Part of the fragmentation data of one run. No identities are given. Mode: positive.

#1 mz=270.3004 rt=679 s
102.0962, int 3.82
156.1508, int 2.05
184.1845, int 7.54
186.1990, int 29.88
187.2038, int 3.14
204.0392, int 2.10
226.2356, int 21.12
229.1225, int 1.97
230.1239, int 2.81
268.2557, int 2.38
270.3002, int 100.00

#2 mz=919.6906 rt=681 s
583.2090, int 7.01
593.1884, int 5.41
621.2650, int 5.27
625.2227, int 68.02
626.2250, int 24.89
627.2191, int 20.97
628.2158, int 5.27
639.2795, int 3.74
642.2266, int 9.42
643.2318, int 52.49
644.2356, int 22.71
645.2371, int 13.59
646.2335, int 3.27
903.5267, int 5.06
904.5360, int 2.91
905.5353, int 2.60
917.6353, int 11.00
919.6918, int 100.00

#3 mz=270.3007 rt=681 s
83.0483, int 2.39
102.0955, int 3.38
124.0577, int 2.01
142.1328, int 2.36
186.1994, int 40.16
226.2356, int 15.66
268.2473, int 3.97
270.3011, int 100.00

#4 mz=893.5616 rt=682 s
539.2399, int 100.00
540.2435, int 32.96
541.2474, int 4.82
542.2520, int 3.15
583.2299, int 4.77
614.2550, int 3.49
615.2596, int 18.41
616.2669, int 9.22
893.5592, int 28.08

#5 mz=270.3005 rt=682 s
97.0694, int 2.80
102.0949, int 2.93
148.0588, int 4.42
184.1881, int 2.09
186.1991, int 27.15
187.2027, int 5.79
204.0394, int 2.90
226.2339, int 30.66
227.2358, int 3.39
230.1208, int 4.05
254.2308, int 2.99
270.2997, int 100.00

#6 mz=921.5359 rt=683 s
565.2039, int 2.89
583.2086, int 4.18
593.1949, int 8.03
625.2207, int 100.00
626.2250, int 36.52
627.2198, int 36.08
628.2234, int 11.68
642.2225, int 10.24
643.2324, int 40.62
644.2347, int 16.63
645.2296, int 15.88
646.2350, int 3.21
903.5222, int 11.68
904.5324, int 6.54
905.5298, int 5.98
906.5300, int 3.44
919.6895, int 11.93
921.5419, int 7.96

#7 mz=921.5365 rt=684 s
565.2014, int 2.67
583.2064, int 4.98
593.1937, int 5.91
624.2134, int 2.61
625.2209, int 100.00
626.2239, int 37.33
627.2196, int 33.79
628.2225, int 16.81
642.2258, int 10.80
643.2325, int 38.94
644.2344, int 18.80
645.2289, int 14.94
646.2365, int 5.30
903.5233, int 10.69
904.5275, int 5.69
905.5246, int 5.59
919.6891, int 6.82
921.5359, int 10.69

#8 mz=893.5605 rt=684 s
539.2394, int 100.00
540.2427, int 40.87
541.2465, int 5.88
583.2349, int 3.41
614.2533, int 3.93
615.2588, int 25.51
616.2589, int 8.39
893.5615, int 32.52

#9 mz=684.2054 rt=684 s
73.0096, int 15.27
149.0187, int 16.11
167.0317, int 14.50
221.0646, int 23.16
225.0242, int 29.69
239.0770, int 33.20
284.9959, int 19.13
299.0485, int 38.11
341.0085, int 45.24
355.0594, int 75.73
356.0619, int 24.34
359.0186, int 100.00
360.0195, int 36.30
361.0144, int 17.87
429.0818, int 75.59
430.0839, int 29.76
431.0802, int 16.41
682.5969, int 19.92

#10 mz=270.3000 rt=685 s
132.9606, int 2.22
186.2005, int 26.42
187.2050, int 3.67
226.2355, int 16.59
227.2388, int 3.20
268.2441, int 4.88
270.3005, int 100.00

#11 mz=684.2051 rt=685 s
149.0183, int 25.81
167.0320, int 20.53
221.0647, int 28.76
225.0242, int 35.84
239.0773, int 39.11
281.0352, int 13.26
284.9951, int 18.19
299.0480, int 21.36
341.0068, int 41.63
342.0083, int 17.08
355.0597, int 69.19
356.0593, int 30.71
359.0179, int 100.00
360.0213, int 41.65
361.0155, int 14.70
429.0812, int 63.77
430.0830, int 29.93
431.0820, int 16.76

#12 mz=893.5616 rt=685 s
539.2393, int 100.00
540.2443, int 40.28
541.2479, int 9.36
583.2308, int 2.73
614.2531, int 3.80
615.2609, int 22.34
616.2627, int 9.05
893.5607, int 32.64

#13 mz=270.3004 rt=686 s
148.0582, int 1.99
156.1457, int 2.73
186.1996, int 29.98
187.2015, int 4.01
213.1580, int 1.83
226.2354, int 16.26
254.2332, int 5.04
268.2518, int 2.52
270.3001, int 100.00

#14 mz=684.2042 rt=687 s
73.0090, int 15.16
149.0191, int 20.68
167.0305, int 14.67
221.0659, int 23.39
225.0240, int 34.42
239.0775, int 43.04
284.9946, int 19.04
299.0490, int 26.32
341.0067, int 35.52
342.0095, int 19.23
355.0591, int 52.78
356.0610, int 16.37
359.0192, int 100.00
360.0195, int 33.94
361.0174, int 17.61
429.0826, int 51.03
430.0843, int 28.05
431.0802, int 11.60

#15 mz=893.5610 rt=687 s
539.2396, int 100.00
540.2420, int 38.70
541.2444, int 7.35
583.2329, int 3.93
614.2532, int 3.46
615.2574, int 19.21
616.2613, int 10.96
617.2629, int 2.13
893.5612, int 30.30

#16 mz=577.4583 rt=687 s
81.0337, int 1.90
95.0167, int 2.88
131.0589, int 1.87
149.0703, int 4.91
159.0904, int 2.03
175.0905, int 2.42
245.1416, int 2.23
307.1909, int 16.94
308.1920, int 4.42
324.3536, int 2.52
325.2048, int 2.10
335.2407, int 1.79
341.2022, int 1.82
562.6299, int 2.18
574.4943, int 1.77
575.3724, int 6.84
575.4198, int 5.20
577.4576, int 100.00

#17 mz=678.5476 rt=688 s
136.0460, int 1.75
169.0470, int 0.81
206.1315, int 1.02
220.1458, int 0.87
331.2499, int 0.92
358.2993, int 11.90
359.0202, int 2.13
359.3020, int 3.99
360.3124, int 2.17
422.2999, int 29.96
423.3016, int 9.08
424.2952, int 1.57
429.0829, int 0.80
614.5485, int 24.77
615.5523, int 11.07
616.5529, int 3.23
676.5281, int 1.06
678.5485, int 100.00

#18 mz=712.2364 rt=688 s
84.9921, int 24.22
161.1089, int 34.77
173.1328, int 25.93
335.1714, int 65.82
349.1903, int 100.00
367.3302, int 25.07
399.2023, int 25.07
428.3654, int 87.16
495.2584, int 60.99
551.3237, int 34.77
552.3275, int 25.37
553.3542, int 24.78
573.3909, int 26.78
664.4629, int 24.50
697.5722, int 68.36
708.5699, int 43.87
709.5642, int 32.76
710.6290, int 45.02

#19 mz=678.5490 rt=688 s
136.0457, int 1.89
150.0631, int 1.54
220.1493, int 1.67
248.1806, int 0.82
358.2980, int 15.09
359.3027, int 3.95
360.3163, int 1.90
422.2998, int 37.67
423.3021, int 9.72
424.2986, int 2.32
614.5490, int 30.15
615.5505, int 14.03
616.5521, int 2.56
663.5264, int 1.00
678.5484, int 100.00

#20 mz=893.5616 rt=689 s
538.2319, int 2.06
539.2395, int 100.00
540.2424, int 39.36
541.2473, int 6.87
583.2324, int 3.81
614.2493, int 3.02
615.2577, int 24.73
616.2598, int 10.42
617.2622, int 2.44
893.5621, int 29.81

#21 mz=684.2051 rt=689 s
167.0302, int 16.49
221.0632, int 17.41
239.0785, int 19.02
284.9956, int 22.39
299.0476, int 19.86
341.0074, int 28.71
355.0600, int 39.31
356.0594, int 18.25
359.0190, int 72.90
360.0204, int 19.23
423.3041, int 21.40
424.3023, int 42.04
425.3020, int 25.42
429.0850, int 26.10
616.5539, int 24.56
680.5532, int 100.00
681.5566, int 95.02
682.6013, int 49.46

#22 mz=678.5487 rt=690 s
136.0459, int 2.49
150.0640, int 0.82
178.0971, int 0.88
206.1318, int 1.66
220.1473, int 1.71
358.2989, int 16.50
359.3025, int 4.04
360.3132, int 2.66
407.2737, int 0.80
422.2997, int 38.31
423.3030, int 11.61
424.3025, int 2.67
614.5480, int 30.22
615.5510, int 12.87
616.5542, int 3.33
663.5186, int 0.85
678.5475, int 100.00

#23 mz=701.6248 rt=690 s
90.0038, int 3.20
108.0156, int 23.28
226.9393, int 3.23
311.2585, int 3.47
318.3012, int 2.13
336.3142, int 100.00
337.3184, int 25.95
338.3239, int 3.35
382.3053, int 10.76
383.3032, int 2.05
400.3158, int 72.46
401.3200, int 19.34
402.3227, int 5.93
634.5645, int 2.30
645.5161, int 2.42
698.5609, int 2.02

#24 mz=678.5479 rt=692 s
136.0452, int 1.55
150.0628, int 1.47
220.1467, int 1.55
358.2988, int 16.88
359.3019, int 4.93
360.3137, int 2.10
407.2760, int 0.85
422.2998, int 41.11
423.3026, int 11.55
424.2998, int 3.19
614.5477, int 32.23
615.5521, int 13.81
616.5526, int 2.26
678.5474, int 100.00

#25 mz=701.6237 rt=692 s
90.0041, int 2.27
108.0156, int 29.27
226.9364, int 2.41
293.2706, int 3.67
336.3149, int 100.00
337.3182, int 25.44
338.3239, int 2.34
382.3047, int 8.09
383.3563, int 3.52
400.3169, int 71.68
401.3187, int 15.10
402.3188, int 7.54
656.5603, int 3.49

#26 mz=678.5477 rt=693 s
136.0451, int 2.39
150.0626, int 1.80
178.0948, int 1.02
220.1476, int 1.90
358.2976, int 18.85
359.3016, int 5.04
360.3120, int 2.53
422.2993, int 44.36
423.3028, int 12.85
424.3018, int 3.05
425.3013, int 0.89
614.5483, int 33.08
615.5507, int 14.82
616.5529, int 2.57
678.5474, int 100.00

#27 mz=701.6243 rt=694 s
108.0155, int 25.12
109.0206, int 2.90
119.0570, int 2.87
123.0872, int 3.13
147.0879, int 4.61
149.1058, int 2.92
175.1266, int 3.00
226.9328, int 8.30
293.1242, int 4.79
318.3011, int 4.79
336.3156, int 100.00
337.3184, int 23.93
382.3066, int 9.49
383.3574, int 5.40
400.3152, int 58.64
401.3190, int 22.42
402.3152, int 6.21
699.5291, int 5.48

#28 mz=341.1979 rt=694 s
205.9840, int 5.75
339.1807, int 20.95
339.3309, int 5.20
341.1975, int 100.00

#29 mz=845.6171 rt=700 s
207.0796, int 1.36
233.0662, int 1.57
235.0751, int 1.92
279.0740, int 10.12
297.0820, int 4.71
305.1584, int 1.17
534.2268, int 1.18
535.2348, int 2.21
673.4690, int 2.68
733.5011, int 3.05
734.4982, int 1.64
735.5000, int 1.45
785.5913, int 8.31
786.6031, int 2.69
842.6532, int 16.21
843.5025, int 1.21
843.6570, int 9.66
845.6158, int 100.00

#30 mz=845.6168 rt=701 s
207.0807, int 2.20
217.0652, int 1.63
233.0633, int 1.56
235.0799, int 2.87
251.0723, int 2.25
261.0588, int 2.66
279.0714, int 11.46
297.0830, int 10.58
673.4648, int 5.02
674.4714, int 3.10
730.5367, int 1.68
733.4933, int 4.75
734.4851, int 1.71
785.5963, int 8.15
786.5959, int 2.85
842.6532, int 12.68
843.6551, int 8.64
845.6169, int 100.00

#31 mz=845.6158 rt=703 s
207.0768, int 1.87
233.0646, int 2.82
261.0582, int 1.75
279.0710, int 13.26
297.0822, int 9.14
298.0867, int 2.37
449.2079, int 1.78
673.4671, int 4.73
674.4636, int 2.22
731.5309, int 1.88
733.4873, int 2.78
785.5925, int 6.83
786.5964, int 2.94
787.5887, int 2.15
841.6717, int 2.14
842.6511, int 10.38
843.6589, int 7.86
845.6165, int 100.00

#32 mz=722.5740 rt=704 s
104.0749, int 4.00
132.0713, int 4.86
226.9311, int 3.95
374.2924, int 8.58
438.2939, int 37.45
439.2989, int 7.49
587.5439, int 4.23
658.5721, int 25.56
659.5749, int 15.83
685.4397, int 37.40
686.4360, int 13.95
719.5198, int 4.86
720.5626, int 3.89
722.5704, int 100.00

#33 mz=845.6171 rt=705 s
128.1145, int 1.75
207.0822, int 2.37
235.0802, int 2.15
251.0738, int 2.52
279.0711, int 14.90
280.0734, int 2.59
297.0823, int 10.37
298.0841, int 2.09
673.4650, int 5.45
674.4724, int 2.11
733.4874, int 5.29
734.4844, int 1.58
785.5930, int 7.98
786.5999, int 3.56
787.5989, int 2.41
842.6526, int 5.80
843.6541, int 6.60
845.6152, int 100.00

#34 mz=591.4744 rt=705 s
93.0369, int 2.12
95.0160, int 3.51
112.0802, int 2.75
119.0543, int 2.96
123.0871, int 3.21
149.0711, int 7.88
159.0960, int 2.34
262.2423, int 2.28
263.2448, int 2.31
292.2474, int 2.15
307.1912, int 36.47
308.1913, int 5.76
542.5242, int 3.34
588.5469, int 16.55
589.4105, int 3.32
589.4878, int 2.23
589.5585, int 4.40
591.4749, int 100.00

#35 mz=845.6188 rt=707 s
128.1171, int 2.34
233.0598, int 2.15
243.0523, int 2.99
251.0735, int 2.70
261.0621, int 3.69
279.0717, int 15.77
280.0703, int 3.28
297.0856, int 19.90
298.0945, int 4.53
673.4579, int 3.93
675.4703, int 2.82
733.4777, int 4.78
785.5920, int 6.99
786.5942, int 5.18
787.6078, int 2.15
842.6705, int 4.53
843.6414, int 2.65
845.6168, int 100.00

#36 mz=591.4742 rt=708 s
93.0383, int 1.12
95.0153, int 5.79
96.0202, int 1.04
107.0524, int 2.27
133.0705, int 1.13
145.0742, int 1.64
149.0682, int 4.90
159.0882, int 1.97
175.0891, int 1.81
307.1910, int 27.10
307.2505, int 1.33
308.1937, int 5.24
310.2984, int 1.33
325.2001, int 1.11
335.2410, int 2.40
588.5515, int 5.52
589.4222, int 1.15
591.4747, int 100.00

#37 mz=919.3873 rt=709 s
355.0628, int 2.91
357.0615, int 1.91
621.2730, int 10.89
622.2682, int 2.59
623.2664, int 2.51
633.1512, int 1.82
639.2785, int 9.70
640.2949, int 2.46
899.5820, int 3.23
915.7226, int 3.33
916.2105, int 2.19
916.7462, int 4.80
917.1714, int 1.74
917.5810, int 6.64
917.7590, int 2.36
919.3878, int 100.00

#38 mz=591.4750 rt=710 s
90.9414, int 1.06
95.0149, int 2.61
119.0590, int 0.93
121.0721, int 1.17
131.0577, int 0.93
145.0719, int 1.19
149.0704, int 2.07
262.2364, int 1.16
292.2571, int 1.31
307.1896, int 16.82
308.1924, int 2.60
309.1945, int 1.20
335.2448, int 3.38
356.3804, int 0.96
588.5496, int 5.14
589.3928, int 1.72
589.5616, int 1.29
591.4743, int 100.00

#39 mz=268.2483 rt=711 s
111.0839, int 11.24
186.1978, int 60.25
224.2072, int 7.49
226.2316, int 100.00
227.2365, int 14.87

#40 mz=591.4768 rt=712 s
262.2378, int 3.51
307.1912, int 9.14
310.3001, int 3.15
335.2474, int 18.79
355.1774, int 4.64
588.5480, int 20.58
589.3403, int 3.33
589.4198, int 5.76
589.5021, int 3.92
589.5407, int 6.17
591.4777, int 100.00

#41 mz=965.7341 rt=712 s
309.2673, int 1.67
539.2432, int 1.47
540.2375, int 1.43
615.2715, int 2.11
621.2244, int 1.43
893.5512, int 2.25
894.5641, int 3.68
895.5590, int 1.41
961.8207, int 1.20
965.7350, int 100.00

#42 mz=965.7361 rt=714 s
540.2443, int 4.83
564.2083, int 3.35
605.2162, int 3.50
636.2375, int 4.04
638.2431, int 3.40
639.2600, int 3.30
894.5701, int 11.43
895.7020, int 3.79
916.5488, int 5.47
965.7336, int 100.00

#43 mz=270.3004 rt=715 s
102.0944, int 4.14
132.9656, int 2.69
184.1843, int 3.85
186.2002, int 33.20
187.2080, int 2.91
226.2346, int 17.50
227.2371, int 11.66
268.2479, int 4.61
270.2998, int 100.00

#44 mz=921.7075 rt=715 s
309.2603, int 1.45
537.2209, int 0.87
538.2327, int 1.11
590.2483, int 1.00
621.2711, int 1.84
622.2607, int 1.26
623.2606, int 1.31
625.2284, int 1.32
627.2013, int 0.87
638.2798, int 1.21
639.2761, int 3.20
640.2871, int 2.61
645.2698, int 1.91
918.5873, int 3.45
918.7139, int 1.14
919.3941, int 1.74
919.5949, int 2.28
921.7072, int 100.00

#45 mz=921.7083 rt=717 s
309.2643, int 2.10
310.2660, int 1.29
539.2459, int 1.48
580.2709, int 0.71
614.2501, int 0.93
623.2733, int 0.71
625.2217, int 1.37
629.2247, int 0.68
639.2767, int 1.28
640.2862, int 1.38
645.2645, int 2.16
646.2721, int 1.24
886.5609, int 0.98
918.5997, int 2.33
918.6716, int 0.75
919.3818, int 1.00
919.6099, int 0.83
921.7072, int 100.00

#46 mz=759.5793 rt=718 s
97.0674, int 2.55
109.0721, int 1.16
135.0889, int 1.08
179.1243, int 1.05
297.2442, int 1.36
311.2590, int 1.95
349.1849, int 1.10
405.1808, int 1.23
409.3803, int 1.59
410.3865, int 1.17
535.3176, int 3.11
536.3339, int 1.08
647.4500, int 11.97
648.4494, int 4.66
649.4615, int 1.69
756.6086, int 1.42
757.5840, int 5.03
759.5782, int 100.00

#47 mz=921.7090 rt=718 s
309.2638, int 3.12
537.2283, int 3.76
539.2430, int 1.85
579.2520, int 2.52
613.2355, int 3.17
625.2198, int 7.14
639.2802, int 2.81
640.2878, int 4.49
643.2295, int 3.27
644.2307, int 2.27
645.2729, int 8.69
646.2758, int 4.53
917.6064, int 1.76
918.5980, int 4.79
919.3935, int 2.12
919.5703, int 2.16
919.7316, int 2.27
921.7067, int 100.00

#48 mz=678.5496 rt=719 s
135.0891, int 7.75
147.0901, int 8.18
165.1409, int 3.58
175.1258, int 6.91
189.1387, int 4.13
358.2997, int 8.92
359.3024, int 4.57
383.3603, int 17.91
384.3629, int 7.39
422.2971, int 25.51
423.3002, int 6.47
614.5526, int 19.45
615.5474, int 12.83
616.5450, int 3.84
675.5123, int 4.02
675.5439, int 3.77
676.5657, int 3.91
678.5487, int 100.00

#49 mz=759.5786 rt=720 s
83.0495, int 0.71
97.0673, int 0.97
101.0370, int 1.00
255.2003, int 0.59
311.2632, int 0.71
383.3571, int 0.60
409.3764, int 1.32
423.1878, int 0.80
535.3223, int 4.58
536.3282, int 0.95
647.4501, int 11.30
648.4552, int 5.15
649.4611, int 1.89
756.5469, int 0.65
756.6071, int 1.07
757.5862, int 1.50
757.6417, int 2.19
759.5782, int 100.00

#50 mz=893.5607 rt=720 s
538.2242, int 2.64
539.2394, int 100.00
540.2427, int 42.14
541.2463, int 11.58
542.2579, int 2.97
583.2296, int 4.54
584.2380, int 4.39
614.2473, int 4.11
615.2587, int 40.45
616.2586, int 16.82
617.2684, int 2.40
759.5757, int 2.04
763.5136, int 2.79
889.7060, int 2.01
893.5611, int 66.26

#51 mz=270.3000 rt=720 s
83.0522, int 3.01
97.0670, int 3.17
156.1491, int 5.10
184.1859, int 4.17
186.1992, int 29.54
211.0771, int 3.40
226.2344, int 34.03
227.2395, int 10.55
268.2463, int 3.98
270.2992, int 100.00

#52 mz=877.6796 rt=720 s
310.2706, int 0.76
341.2042, int 0.76
361.1595, int 0.77
533.2239, int 0.75
534.2560, int 1.35
535.2560, int 1.63
593.2675, int 5.56
594.2735, int 12.40
595.2794, int 14.97
596.2840, int 7.00
597.2855, int 1.57
811.4511, int 0.76
819.6056, int 0.83
873.5910, int 2.85
874.5891, int 7.73
874.6823, int 1.29
875.5957, int 3.11
877.6798, int 100.00

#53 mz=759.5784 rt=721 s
97.0694, int 0.89
161.1085, int 0.68
203.1618, int 0.58
226.9321, int 0.92
255.1900, int 0.74
311.2592, int 1.32
349.1884, int 1.03
423.1910, int 0.96
517.3091, int 0.83
535.3229, int 3.49
536.3296, int 1.14
647.4475, int 12.63
648.4533, int 6.09
649.4564, int 1.22
756.6305, int 0.92
757.5762, int 1.84
757.6384, int 2.05
759.5781, int 100.00

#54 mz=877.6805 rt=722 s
309.2660, int 0.83
534.2463, int 1.01
535.2578, int 1.74
536.2582, int 0.85
592.3218, int 0.64
593.2646, int 2.64
594.2831, int 7.04
595.2819, int 6.57
596.2813, int 3.48
597.2892, int 0.72
631.5995, int 0.55
686.4610, int 0.64
811.4650, int 1.46
873.5975, int 2.96
874.5806, int 2.93
874.6993, int 0.92
875.6035, int 1.03
877.6800, int 100.00

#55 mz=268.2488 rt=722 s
69.0318, int 13.01
102.0960, int 13.01
128.1171, int 10.21
185.0820, int 12.03
186.1987, int 82.23
226.2343, int 100.00
227.2372, int 17.76
268.2489, int 30.35

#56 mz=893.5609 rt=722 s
538.2238, int 2.20
539.2385, int 100.00
540.2424, int 43.41
541.2396, int 12.43
555.2341, int 3.51
583.2307, int 6.13
614.2477, int 3.64
615.2585, int 44.80
616.2598, int 15.04
617.2540, int 6.29
763.5101, int 4.79
765.5170, int 2.24
891.7109, int 2.91
893.5614, int 58.35

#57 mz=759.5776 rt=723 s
97.0668, int 1.59
147.9858, int 1.27
149.1051, int 1.14
161.1070, int 1.18
311.2638, int 1.19
349.1870, int 2.92
383.3631, int 1.41
409.3761, int 1.09
423.1967, int 1.40
517.3077, int 1.07
535.3179, int 3.68
536.3252, int 1.26
647.4498, int 16.06
648.4547, int 5.79
756.6121, int 2.33
757.5833, int 3.35
757.6703, int 1.80
759.5789, int 100.00

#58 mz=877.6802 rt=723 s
207.9749, int 1.51
226.9318, int 0.61
533.2767, int 0.65
534.2622, int 0.64
535.2631, int 0.63
536.2752, int 0.77
593.2679, int 1.95
594.2742, int 3.04
595.2830, int 4.50
596.2840, int 1.64
787.5699, int 0.77
811.4684, int 1.84
812.4778, int 1.14
873.5766, int 1.41
874.5894, int 2.40
875.5727, int 0.76
875.6941, int 0.91
877.6793, int 100.00

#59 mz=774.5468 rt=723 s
120.9366, int 18.47
121.0718, int 7.20
163.9834, int 46.66
184.0549, int 8.70
226.9328, int 6.52
307.2853, int 15.89
371.2433, int 8.07
414.2709, int 6.60
463.2172, int 18.66
611.5469, int 9.77
633.5239, int 20.76
634.5261, int 16.81
731.5045, int 69.78
732.5034, int 46.22
733.5017, int 8.94
771.6339, int 17.91
772.5723, int 100.00
774.5511, int 72.66

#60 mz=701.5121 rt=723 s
158.9407, int 3.22
226.9333, int 5.46
293.1221, int 100.00
294.1256, int 13.57
295.1284, int 5.42
317.1592, int 6.83
699.5323, int 5.33
701.5142, int 87.70

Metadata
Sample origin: Sarcophyton glaucum
Instrument: maXis
Preparation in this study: Dried coral extracted with dichloromethane-methanol (1:1); internal standard added; reverse-phase C18 LC, ESI positive, maXis QTOF.
Sample: material: soft coral tissue, dried; extract: dichloromethane-methanol (1:1); genotype: clade F; method: C18 reverse phase, ESI positive, maXis; latitude and longitude as deposited: 7.08 N, 134.26 E
Title: Sarcophyton coral samples from Palau
Accession: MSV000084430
